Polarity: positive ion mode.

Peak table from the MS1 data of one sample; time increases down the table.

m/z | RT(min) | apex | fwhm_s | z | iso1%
599.163 | 3.24 | 3.0e1 | 3 | - | -
302.126 | 3.25 | 2.7e1 | 3 | - | -
167.082 | 3.26 | 1.2e1 | 3 | - | -
342.216 | 3.26 | 2.9e1 | 2 | - | -
155.008 | 3.26 | 2.2e1 | 4 | - | -
727.212 | 3.27 | 5.0e1 | 3 | - | -
743.217 | 3.27 | 1.2e1 | 4 | - | -
158.965 | 3.28 | 5.3e1 | 59 | - | -
128.956 | 3.28 | 2.8e1 | 10 | - | -
362.197 | 3.29 | 1.9e1 | 2 | - | -
338.092 | 3.30 | 5.1e1 | 2 | - | -
155.004 | 3.30 | 2.9e1 | 7 | - | -
277.124 | 3.31 | 5.7e1 | 2 | - | -
171.069 | 3.31 | 3.4e1 | 3 | - | -
513.053 | 3.31 | 2.8e1 | 3 | - | -
209.159 | 3.34 | 3.4e1 | 4 | - | -
222.117 | 3.34 | 1.4e1 | 3 | - | -
201.012 | 3.34 | 1.1e1 | 3 | - | -
405.230 | 3.37 | 2.8e1 | 2 | - | -
581.152 | 3.37 | 2.7e1 | 4 | - | -
158.002 | 3.37 | 1.4e1 | 5 | - | -
743.205 | 3.38 | 1.4e1 | 4 | - | -
599.166 | 3.39 | 5.4e1 | 5 | 1 | 34
433.235 | 3.40 | 2.1e1 | 3 | - | -
111.021 | 3.40 | 2.0e1 | 13 | - | -
341.142 | 3.41 | 3.6e1 | 2 | - | -
236.098 | 3.41 | 1.7e1 | 4 | - | -
382.242 | 3.42 | 1.9e1 | 8 | - | -
417.243 | 3.42 | 1.6e1 | 3 | - | -
102.092 | 3.42 | 2.1e1 | 17 | - | -
449.162 | 3.43 | 3.8e1 | 3 | - | -
155.001 | 3.43 | 2.3e1 | 7 | - | -
111.018 | 3.45 | 1.9e1 | 9 | - | -
360.216 | 3.46 | 2.3e1 | 5 | - | -
185.983 | 3.46 | 1.1e1 | 3 | - | -
111.982 | 3.47 | 1.3e1 | 5 | - | -
279.145 | 3.48 | 6.1e1 | 4 | - | -
581.135 | 3.48 | 1.5e1 | 3 | - | -
599.158 | 3.48 | 1.2e1 | 3 | - | -
374.238 | 3.49 | 6.0e1 | 3 | - | -
